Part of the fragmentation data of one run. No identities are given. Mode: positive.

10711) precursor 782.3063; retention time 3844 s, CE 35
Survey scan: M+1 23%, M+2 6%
# intense, 20-100%
635.3820 / 653.4044 / 560.3354 / 578.2990 / 532.3244
# moderate, 5-20%
707.2716 / 764.3776 / 509.3486 / 550.3486
# faint, 0-5%
431.1988 / 377.3212 / 584.3161 / 327.2509 / 515.3221

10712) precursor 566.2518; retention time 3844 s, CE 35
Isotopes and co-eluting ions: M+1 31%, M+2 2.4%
# intense, 20-100%
419.3141 / 548.3233 / 549.4039 / 420.3068 / 437.2234
# moderate, 5-20%
401.2535 / 404.2921 / 316.3286 / 473.2989 / 491.3203 / 438.2692 / 274.2282 / 273.1957 / 179.0645 / 275.1933 / 402.3130 / 233.0880 / 474.3943 / 259.2095
# faint, 0-5%
492.3405 / 215.0447 / 504.3729 / 405.3892 / 291.2256 / 334.2404 / 530.3552 / 317.2725

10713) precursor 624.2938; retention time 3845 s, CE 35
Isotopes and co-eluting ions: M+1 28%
# intense, 20-100%
606.3431 / 419.2825 / 401.3830 / 275.1531 / 273.2291
# moderate, 5-20%
188.0829 / 316.2809 / 605.5731 / 332.2552 / 487.1995 / 588.3442 / 241.2019 / 286.2801 / 214.8924 / 298.3488 / 291.1520 / 485.3134
# faint, 0-5%
179.0518 / 211.0815 / 373.3530 / 477.3115 / 462.3214 / 531.3972 / 488.0901 / 469.3942 / 351.2109 / 486.4837 / 274.2313 / 314.1829 / 253.1415 / 578.4575

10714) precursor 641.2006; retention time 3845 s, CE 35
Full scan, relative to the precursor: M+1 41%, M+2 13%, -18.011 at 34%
# intense, 20-100%
623.1429 / 487.1589 / 351.2133
# moderate, 5-20%
577.2764 / 459.2930 / 469.2649 / 299.2244 / 363.1973 / 254.1822 / 441.2833 / 443.2374 / 605.3024 / 493.2982
# faint, 0-5%
323.1656 / 255.1870 / 587.0984 / 325.2607 / 405.1254 / 498.6813 / 499.3611 / 437.4478 / 267.1151 / 476.6628 / 297.0904 / 494.3351

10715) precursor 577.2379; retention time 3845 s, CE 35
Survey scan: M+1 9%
# intense, 20-100%
559.3830 / 401.2010
# moderate, 5-20%
402.2641 / 558.6600 / 541.4050 / 403.2451 / 407.1812 / 448.2365 / 560.2943 / 542.2966 / 359.1492
# faint, 0-5%
430.1870 / 514.2129 / 431.2355

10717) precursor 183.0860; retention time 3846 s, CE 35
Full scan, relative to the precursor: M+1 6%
# intense, 20-100%
164.9744 / 146.9796
# moderate, 5-20%
129.0146
# faint, 0-5%
111.0218 / 69.0261

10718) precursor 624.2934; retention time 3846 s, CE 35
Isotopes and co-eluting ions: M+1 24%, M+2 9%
# intense, 20-100%
606.3616 / 419.2336 / 401.2320 / 273.1010 / 275.2033 / 605.7422 / 316.3295 / 332.1743
# moderate, 5-20%
188.1026 / 588.3907 / 298.2401 / 487.3177 / 286.2148 / 241.1973 / 373.2968 / 178.9578 / 549.4078 / 215.0020 / 351.2470 / 485.3997 / 531.2981 / 462.4353 / 436.8514 / 291.3149
# faint, 0-5%
444.3328 / 559.0156 / 334.3550 / 228.2615 / 299.1451 / 245.1019 / 211.0748 / 271.1539 / 300.2843 / 314.0965 / 461.7394

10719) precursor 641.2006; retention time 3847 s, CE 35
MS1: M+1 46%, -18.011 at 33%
# intense, 20-100%
623.2625 / 487.1058 / 351.2549
# moderate, 5-20%
299.1375 / 622.4575 / 459.2612 / 469.1898 / 254.1312 / 441.2167 / 605.5009 / 363.0841 / 577.3340 / 473.2220 / 499.1205
# faint, 0-5%
435.1793 / 323.1629 / 595.3340 / 271.1730 / 604.8619 / 505.0428 / 455.1378 / 381.1448 / 511.2971 / 419.3186 / 253.2647 / 500.9985

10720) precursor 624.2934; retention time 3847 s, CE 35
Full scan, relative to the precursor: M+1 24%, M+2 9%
# intense, 20-100%
606.3907 / 419.2849 / 401.2885 / 607.4044 / 273.1383 / 188.0429 / 275.2576
# moderate, 5-20%
316.2498 / 332.2238 / 402.2892 / 420.3499 / 274.1548 / 241.1831 / 531.3890 / 366.1961 / 276.2626 / 286.2635 / 462.3448 / 179.0075 / 215.0532
# faint, 0-5%
444.3555 / 373.3138 / 298.1456 / 588.4207 / 317.2385 / 334.2264 / 350.3911 / 291.2065 / 188.9430

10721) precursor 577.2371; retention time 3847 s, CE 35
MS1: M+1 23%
# intense, 20-100%
559.2680 / 401.2484
# moderate, 5-20%
402.3266 / 403.2650 / 541.2515 / 407.1268 / 558.6603 / 430.2375 / 542.2465 / 531.2248
# faint, 0-5%
431.2902 / 560.3602 / 448.3110 / 549.2228 / 388.9961

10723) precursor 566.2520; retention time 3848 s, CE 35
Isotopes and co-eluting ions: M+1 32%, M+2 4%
# intense, 20-100%
548.2733 / 419.2314 / 401.2332 / 437.3619 / 404.2734
# moderate, 5-20%
491.2468 / 473.3668 / 316.2449 / 436.4700 / 273.1834 / 275.1823 / 178.9966 / 271.1034 / 274.0527 / 504.3421 / 233.0425
# faint, 0-5%
530.2182 / 291.2715 / 272.1528 / 215.0417 / 161.8964 / 259.1503 / 241.2389 / 257.1065 / 520.3580 / 502.3907

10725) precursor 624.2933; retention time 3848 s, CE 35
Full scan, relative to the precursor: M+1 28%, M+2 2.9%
# intense, 20-100%
606.3524 / 419.2600 / 401.2955 / 607.4272 / 275.2615 / 273.1514 / 332.2145
# moderate, 5-20%
188.0490 / 316.1919 / 402.2422 / 241.0831 / 588.3788 / 420.3478 / 286.2337 / 366.1932 / 179.0526 / 215.1597 / 317.2620 / 531.5197 / 298.1827 / 462.3612 / 333.3501
# faint, 0-5%
444.4404 / 274.0575 / 437.1281 / 373.4561 / 245.0407 / 299.2512 / 560.2548 / 463.3927 / 349.3789 / 334.0792 / 276.1949 / 549.3775

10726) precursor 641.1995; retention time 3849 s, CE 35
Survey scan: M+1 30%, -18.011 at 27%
# intense, 20-100%
623.3024 / 487.2009 / 351.1253 / 622.6088
# moderate, 5-20%
605.2949 / 459.2999 / 363.1254 / 469.2271 / 254.0181 / 577.3691 / 299.1944 / 325.2328 / 443.3920 / 461.2184 / 511.3647 / 434.9391 / 498.8991
# faint, 0-5%
473.3388 / 441.2440 / 349.2156 / 567.3566 / 578.4084 / 267.0946 / 217.0917 / 238.9931 / 360.9700 / 297.0067

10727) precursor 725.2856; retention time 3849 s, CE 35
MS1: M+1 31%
# intense, 20-100%
596.4205 / 468.3444 / 707.4089
# moderate, 5-20%
578.3959 / 509.2818
# faint, 0-5%
491.3705 / 217.1620

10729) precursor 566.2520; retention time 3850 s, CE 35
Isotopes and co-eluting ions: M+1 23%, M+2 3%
# intense, 20-100%
548.3574 / 419.3003 / 401.2502 / 437.3124
# moderate, 5-20%
404.3436 / 473.4227 / 491.3911 / 547.4996 / 273.1688 / 316.2812 / 436.3068 / 275.3024 / 274.1942 / 179.0509 / 271.1394 / 233.1367
# faint, 0-5%
215.0760 / 259.2421 / 530.4120 / 272.1132 / 520.3400 / 504.3520 / 291.2164 / 434.1809 / 490.1236 / 318.3466 / 334.1083 / 358.3470

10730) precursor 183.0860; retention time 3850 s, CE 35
# intense, 20-100%
164.9831 / 146.9500
# moderate, 5-20%
128.9465 / 69.0116
# faint, 0-5%
141.9529 / 110.9622 / 98.9783

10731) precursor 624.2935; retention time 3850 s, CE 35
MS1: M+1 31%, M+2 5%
# intense, 20-100%
606.3626 / 419.2762 / 401.3154 / 607.4319 / 273.1047 / 275.1870 / 188.1046
# moderate, 5-20%
316.2041 / 332.2327 / 420.3753 / 402.2203 / 241.2551 / 215.0246 / 179.0829 / 286.2054 / 588.3574 / 549.5045 / 531.3909 / 437.2075 / 373.2435 / 274.0994 / 298.2096
# faint, 0-5%
462.3306 / 444.3720 / 291.1474 / 317.2254 / 276.1819 / 562.4472 / 327.0026 / 299.0907 / 400.3464

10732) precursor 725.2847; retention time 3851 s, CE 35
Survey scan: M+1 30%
# intense, 20-100%
596.3382 / 468.2935
# moderate, 5-20%
578.3945 / 707.3859 / 509.3706
# faint, 0-5%
217.0240 / 706.4556

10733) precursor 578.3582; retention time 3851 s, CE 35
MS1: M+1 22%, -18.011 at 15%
# intense, 20-100%
234.1266 / 560.3631 / 328.3032 / 303.3039 / 385.3919 / 305.3100 / 402.3701 / 559.2995 / 248.2039
# moderate, 5-20%
561.4330 / 177.0422 / 403.3754 / 542.4293 / 401.1168 / 404.2713 / 543.3999 / 413.4023 / 408.3569 / 331.3587
# faint, 0-5%
550.4586 / 388.3623 / 431.3591 / 541.6468 / 524.3506 / 449.3990 / 448.2412 / 514.2654 / 432.2955 / 407.2211 / 515.4451 / 532.3452 / 503.4700

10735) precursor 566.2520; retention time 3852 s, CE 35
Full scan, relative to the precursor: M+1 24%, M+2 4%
# intense, 20-100%
548.3454 / 419.2687 / 401.3087 / 437.2480 / 404.3162
# moderate, 5-20%
473.2909 / 547.5001 / 273.1425 / 316.2122 / 275.1694 / 178.9837 / 436.1334 / 491.3137 / 271.1295 / 233.2202 / 274.1570
# faint, 0-5%
241.2957 / 162.0096 / 291.2090 / 259.2764 / 272.1292 / 530.4218 / 258.2337 / 292.2313 / 520.3996 / 257.1800 / 420.2556 / 504.3312

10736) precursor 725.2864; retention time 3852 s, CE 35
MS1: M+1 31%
# intense, 20-100%
596.3727 / 468.4067
# moderate, 5-20%
707.4018 / 578.3231 / 509.2448 / 217.1415

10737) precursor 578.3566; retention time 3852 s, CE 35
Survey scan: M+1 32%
# intense, 20-100%
234.0802 / 560.4666 / 328.2797 / 303.2441 / 559.8223 / 385.3209 / 305.2285 / 402.3398 / 248.1193 / 561.4152
# moderate, 5-20%
177.0480 / 543.4119 / 542.1248 / 403.2709 / 404.3814 / 449.3970 / 431.3356 / 331.3417 / 401.3245
# faint, 0-5%
432.3478 / 360.3364 / 503.4412 / 359.2471 / 546.3220 / 515.1503 / 531.4763 / 372.2162 / 513.9783 / 407.8134 / 345.3649

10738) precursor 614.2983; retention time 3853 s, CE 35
# intense, 20-100%
467.3381 / 485.3734 / 596.3826 / 449.3093 / 308.1297 / 307.2047 / 564.4181
# moderate, 5-20%
484.7390 / 539.2659 / 595.3173 / 582.4197 / 581.2685 / 297.1345 / 348.2758 / 279.0853 / 382.0912 / 364.2614
# faint, 0-5%
521.3524 / 588.3431 / 570.4565 / 604.7250 / 555.5140 / 365.3035 / 208.8148 / 538.1830 / 548.3977 / 541.2952 / 452.2173 / 553.3799 / 516.2955 / 392.4801 / 448.6788 / 317.0793 / 290.3293 / 567.8159 / 533.3780

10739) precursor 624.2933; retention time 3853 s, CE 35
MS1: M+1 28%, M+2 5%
# intense, 20-100%
607.3354 / 402.3089 / 420.2823 / 608.4474
# moderate, 5-20%
419.1958 / 275.1996 / 188.0615 / 401.3281 / 332.1879 / 274.2479 / 276.1983 / 273.0316 / 421.2651 / 403.3093 / 316.2513 / 317.2908 / 333.2721 / 589.3190 / 374.2920 / 215.0609 / 189.1073
# faint, 0-5%
550.3284 / 299.2087 / 318.2455 / 178.9881 / 241.2386 / 257.3084 / 286.2020 / 277.2451 / 532.3862

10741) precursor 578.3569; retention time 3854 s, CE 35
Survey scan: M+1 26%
# intense, 20-100%
234.1195 / 560.3184 / 328.3517 / 303.1976 / 385.3621 / 559.5539 / 402.2962 / 305.1841 / 248.2085 / 561.4452 / 403.3822
# moderate, 5-20%
177.0214 / 542.3382 / 543.3011 / 401.2153 / 404.3724 / 449.3455 / 431.3058 / 408.2360 / 407.2840 / 546.4182 / 413.3304
# faint, 0-5%
331.4031 / 432.2060 / 531.8101 / 425.3408 / 479.3022 / 515.4334 / 524.3249 / 427.2983 / 426.4473

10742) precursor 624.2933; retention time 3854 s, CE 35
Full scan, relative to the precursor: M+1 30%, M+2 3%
# intense, 20-100%
607.3354 / 420.2980 / 402.2435 / 608.4476 / 188.0353
# moderate, 5-20%
275.1639 / 274.2130 / 419.2751 / 421.2473 / 401.2531 / 276.1905 / 332.1449 / 273.1819 / 403.3592 / 317.2764 / 189.0883 / 463.1851 / 333.2593 / 318.1539 / 241.2842
# faint, 0-5%
287.2689 / 215.0704 / 590.3834 / 299.3464 / 589.4039 / 277.2437 / 242.2781 / 367.2589 / 532.4582 / 334.2026

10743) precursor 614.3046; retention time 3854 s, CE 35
# intense, 20-100%
467.2230 / 485.2988 / 596.3723 / 449.2795 / 307.2143 / 539.2728 / 308.2342
# moderate, 5-20%
595.6059 / 582.3163 / 581.4297 / 564.4865 / 604.7619
# faint, 0-5%
562.9869 / 466.1418 / 518.4855 / 568.9864 / 570.2300 / 549.8998 / 555.6020

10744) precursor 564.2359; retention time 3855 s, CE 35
# intense, 20-100%
435.2375 / 257.2015 / 546.4311 / 489.2838 / 417.3823
# moderate, 5-20%
545.4824 / 291.2273 / 234.1045
# faint, 0-5%
384.2039 / 289.1529 / 386.4354 / 267.1406 / 288.2131 / 520.4534 / 461.3318

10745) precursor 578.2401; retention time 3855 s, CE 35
# intense, 20-100%
559.3179 / 560.3497 / 234.1877 / 328.3223 / 401.2507 / 402.2842 / 303.2558
# moderate, 5-20%
403.4160 / 542.2939 / 385.3765 / 305.2392 / 541.2846 / 431.2991 / 561.4766 / 407.2693 / 248.1868 / 448.2018 / 430.4818
# faint, 0-5%
177.1078 / 359.2119 / 514.4229 / 413.1874 / 449.3497 / 543.4008 / 371.2571 / 524.3718 / 531.4116 / 432.2961

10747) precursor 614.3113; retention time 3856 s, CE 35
# intense, 20-100%
467.3081 / 485.3483 / 596.5208 / 449.2556 / 595.5237 / 308.0828 / 582.3190 / 307.1647
# moderate, 5-20%
539.4477 / 581.4020 / 348.2530 / 564.4808 / 538.6689 / 297.1937 / 382.3896 / 402.0572 / 563.4008 / 411.2069
# faint, 0-5%
317.2051 / 541.1774 / 584.7947 / 548.5713 / 483.7504 / 527.1908 / 479.5765 / 452.2251 / 279.2231 / 519.3214 / 391.2119 / 537.3354 / 552.7675 / 521.3450 / 577.4391

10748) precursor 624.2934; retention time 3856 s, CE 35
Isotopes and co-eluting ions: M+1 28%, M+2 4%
# intense, 20-100%
607.3325 / 608.4580 / 420.3018 / 402.2950 / 188.1319
# moderate, 5-20%
419.3549 / 274.1324 / 275.2730 / 421.3635 / 276.2040 / 401.3764 / 403.3268 / 332.2039 / 317.2386 / 273.1232 / 286.1942 / 215.1422 / 189.0829 / 241.1922 / 333.1844 / 287.2570 / 589.3799
# faint, 0-5%
463.4589 / 292.2425 / 277.1967 / 179.1280 / 316.3055 / 242.2410 / 438.0962 / 318.2817

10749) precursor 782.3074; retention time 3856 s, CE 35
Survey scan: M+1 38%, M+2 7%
# intense, 20-100%
655.4055 / 654.4106 / 377.1849 / 653.5067 / 506.2877 / 378.2575 / 507.3046
# moderate, 5-20%
508.3561 / 302.1412 / 359.2447 / 636.4161 / 765.3469 / 277.2121 / 709.4231 / 708.4019 / 766.4474 / 285.1572 / 379.2707 / 579.3281 / 360.1783 / 580.2435 / 303.1658 / 637.4007
# faint, 0-5%
307.9756 / 286.2769 / 489.3511 / 278.2496 / 361.1234 / 562.3444

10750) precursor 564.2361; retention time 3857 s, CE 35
# intense, 20-100%
435.3613 / 257.1617 / 489.2006 / 417.2313 / 546.3882
# moderate, 5-20%
386.2099 / 289.2968 / 545.3504 / 234.1897 / 547.3981 / 332.1923
# faint, 0-5%
384.1461 / 396.2873 / 309.1390 / 461.3293 / 518.3050 / 267.1955 / 555.2345 / 177.0724

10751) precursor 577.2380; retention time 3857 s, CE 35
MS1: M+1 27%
# intense, 20-100%
559.3044 / 560.3187 / 401.3010 / 402.3237 / 328.3897 / 234.1511 / 403.3142
# moderate, 5-20%
542.3205 / 303.3098 / 407.2282 / 541.2996 / 431.3339 / 305.2968 / 385.4459 / 448.2260 / 561.4672 / 248.2935 / 514.3875
# faint, 0-5%
430.4619 / 359.2874 / 176.9878 / 404.2717 / 543.3037 / 531.3271 / 524.3857 / 389.2773 / 532.3818

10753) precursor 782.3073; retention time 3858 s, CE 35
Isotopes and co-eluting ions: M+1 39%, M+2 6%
# intense, 20-100%
653.4046 / 377.1681 / 506.2902 / 654.3803
# moderate, 5-20%
359.1335 / 302.1263 / 277.2226 / 707.3228 / 578.3163 / 764.4399 / 635.3609 / 285.1274
# faint, 0-5%
507.3814 / 488.2679 / 378.2264 / 636.5029 / 765.4488

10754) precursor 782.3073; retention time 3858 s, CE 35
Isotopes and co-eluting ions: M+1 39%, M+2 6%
# intense, 20-100%
654.4346 / 655.4007 / 377.1584 / 507.2498
# moderate, 5-20%
653.4189 / 506.2448 / 378.1351 / 359.1503 / 302.1306 / 508.3872 / 277.2549 / 579.3326 / 360.1312 / 708.3718 / 636.3254 / 278.2819 / 303.1248 / 765.3658 / 379.2206
# faint, 0-5%
637.4354 / 285.2124 / 709.4653 / 361.2321 / 766.3611 / 580.3619 / 489.3336

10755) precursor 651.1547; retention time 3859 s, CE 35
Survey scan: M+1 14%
# intense, 20-100%
271.0899 / 519.1810
# moderate, 5-20%
632.3647 / 433.2405 / 564.9698
# faint, 0-5%
633.4081

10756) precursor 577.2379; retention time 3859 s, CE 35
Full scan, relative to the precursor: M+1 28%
# intense, 20-100%
559.2952 / 560.3190 / 401.2249 / 402.3112 / 403.3186 / 234.1111
# moderate, 5-20%
328.2603 / 542.2634 / 541.3178 / 431.2486 / 303.3106 / 407.1859 / 385.3988 / 305.3022 / 430.2835 / 448.3355 / 561.4009 / 531.2549 / 404.3378
# faint, 0-5%
177.0941 / 513.3494 / 543.3241 / 408.3100 / 523.2913 / 359.1616 / 248.2045 / 389.2715 / 514.3674 / 524.2693

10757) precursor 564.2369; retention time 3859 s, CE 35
# intense, 20-100%
435.2731 / 257.1800 / 546.4503 / 489.2750 / 417.3791
# moderate, 5-20%
386.4035 / 545.3832 / 234.2364 / 332.3592 / 384.0400
# faint, 0-5%
461.3300 / 291.3250 / 289.2604 / 527.0318 / 177.0652 / 518.1769 / 309.0310 / 274.3312

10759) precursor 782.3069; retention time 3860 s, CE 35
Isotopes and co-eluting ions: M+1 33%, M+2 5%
# intense, 20-100%
653.3856 / 654.4127 / 377.1465 / 506.2664
# moderate, 5-20%
359.2595 / 302.0998 / 277.2325 / 707.3436 / 507.3185 / 285.1688 / 578.3054 / 378.2555 / 764.3858
# faint, 0-5%
488.2140 / 708.4985 / 635.4072 / 765.4253

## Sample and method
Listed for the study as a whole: Petroselinum crispum, blank sample
Instrument: LTQ-FT (Thermo Fisher Scientific)
This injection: treatment: cultivation shelf grown; tissue: root; organism: Petroselinum crispum; cultivar: Paramount
Title: LC-MS analysis of parsley
